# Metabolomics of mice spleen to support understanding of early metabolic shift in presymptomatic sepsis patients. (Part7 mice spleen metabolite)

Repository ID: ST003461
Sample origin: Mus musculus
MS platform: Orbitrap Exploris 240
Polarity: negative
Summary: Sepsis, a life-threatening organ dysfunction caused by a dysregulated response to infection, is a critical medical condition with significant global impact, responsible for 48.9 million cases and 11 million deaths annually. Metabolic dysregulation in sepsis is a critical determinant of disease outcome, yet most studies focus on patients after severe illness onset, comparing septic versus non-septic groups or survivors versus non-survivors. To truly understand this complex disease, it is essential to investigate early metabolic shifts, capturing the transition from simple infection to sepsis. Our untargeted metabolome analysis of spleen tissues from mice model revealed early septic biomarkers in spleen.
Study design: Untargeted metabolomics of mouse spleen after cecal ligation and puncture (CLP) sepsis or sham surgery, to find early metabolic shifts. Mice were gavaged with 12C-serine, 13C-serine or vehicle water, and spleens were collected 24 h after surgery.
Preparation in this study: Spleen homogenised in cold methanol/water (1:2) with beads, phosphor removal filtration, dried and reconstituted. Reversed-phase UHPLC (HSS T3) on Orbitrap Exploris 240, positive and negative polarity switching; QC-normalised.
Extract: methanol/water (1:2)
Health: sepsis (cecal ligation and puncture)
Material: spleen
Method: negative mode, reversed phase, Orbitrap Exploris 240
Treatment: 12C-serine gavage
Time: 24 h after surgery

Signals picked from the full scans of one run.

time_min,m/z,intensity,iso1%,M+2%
5.17,273.065,5.8e4,-,-
5.17,303.084,5.6e4,-,-
5.18,212.104,2.8e5,11,-
5.19,375.943,4.2e5,13,56
5.19,385.972,4.0e5,19,33
5.19,365.071,3.3e5,12,-
5.19,89.024,3.3e5,-,-
5.19,337.137,1.8e5,-,-
5.19,319.066,1.8e5,-,-
5.19,411.920,1.8e5,-,-
5.19,413.917,1.7e5,-,-
5.19,287.055,1.7e5,-,-
5.19,320.146,1.3e5,-,-
5.19,343.199,1.2e5,-,-
5.19,419.063,9.3e4,-,-
5.19,367.048,8.8e4,-,-
5.19,252.076,7.8e4,-,-
5.19,242.115,7.4e4,-,-
5.19,339.838,7.0e4,-,-
5.19,399.007,6.8e4,-,-
5.19,496.934,6.4e4,-,-
5.19,398.950,6.3e4,-,-
5.19,289.052,6.0e4,-,-
5.19,315.167,5.8e4,-,-
5.19,415.914,5.3e4,-,-
5.20,857.953,1.0e5,87,-
5.20,601.368,8.7e4,-,-
5.22,217.866,1.7e5,-,-
5.22,221.842,9.2e4,-,-
5.22,522.268,8.3e4,-,-
5.22,238.858,7.4e4,-,-
5.22,207.837,7.1e4,-,-
5.22,373.173,6.0e4,-,-
5.23,227.894,2.0e5,-,-
5.23,127.870,1.8e5,-,-
5.23,553.238,1.1e5,-,-
5.23,205.840,6.9e4,-,-
5.23,789.452,6.8e4,-,-
5.24,329.220,4.7e5,18,-
5.24,324.097,4.1e5,10,28
5.24,308.125,4.0e5,17,-
5.24,286.026,2.6e5,-,-
5.24,288.120,2.4e5,-,-
5.24,287.034,2.2e5,-,-
5.24,277.005,1.9e5,-,-
5.24,351.116,1.9e5,-,-
5.24,275.997,1.9e5,-,-
5.24,303.078,1.0e5,-,-
5.24,255.096,8.5e4,-,-
5.24,330.036,8.4e4,-,-
5.24,400.019,7.8e4,-,-
5.24,315.968,7.8e4,-,-
5.24,432.964,7.7e4,-,-
5.24,289.034,7.3e4,-,-
5.24,355.235,5.9e4,-,-
5.25,454.206,3.9e5,-,-
5.25,371.071,2.1e5,-,-
5.25,312.982,1.4e5,-,-
5.25,143.119,1.1e5,-,-
5.25,314.979,8.6e4,-,-
5.25,389.990,8.3e4,-,-
5.26,412.020,3.3e5,16,16
5.26,302.066,3.1e5,-,-
5.26,411.012,3.0e5,-,-
5.26,329.085,2.7e5,-,-
5.26,334.077,1.7e5,-,-
5.26,304.063,1.1e5,-,-
5.26,366.014,8.6e4,-,-
5.26,257.078,8.4e4,-,-
5.26,401.990,8.3e4,-,-
5.26,449.215,7.3e4,-,-
5.26,511.945,7.2e4,-,-
5.27,667.281,4.8e5,34,-
5.27,362.042,1.7e5,-,-
5.27,400.983,1.3e5,-,-
5.27,390.955,9.8e4,-,-
5.27,352.013,5.9e4,-,-
5.28,908.475,1.1e5,-,-
5.28,249.136,1.0e5,-,-
5.29,215.869,2.7e5,-,-
5.29,125.873,2.5e5,-,-
5.29,375.969,2.1e5,-,-
5.29,229.874,2.1e5,-,-
5.29,127.870,1.5e5,-,-
5.29,377.965,1.4e5,-,-
5.29,219.845,1.4e5,-,-
5.29,211.918,1.1e5,-,-
5.29,185.845,7.9e4,-,-
5.29,207.837,7.0e4,-,-
5.29,248.887,6.7e4,-,-
5.30,344.183,3.2e5,-,-
5.30,396.026,2.5e5,16,-
5.30,331.178,2.3e5,13,-
5.30,385.997,2.3e5,-,-
5.30,357.961,1.5e5,-,-
5.30,332.014,9.6e4,-,-
5.30,221.093,5.7e4,-,-
5.32,342.002,4.2e5,-,-
5.32,233.097,3.6e5,8,-
5.32,659.301,1.8e5,35,-
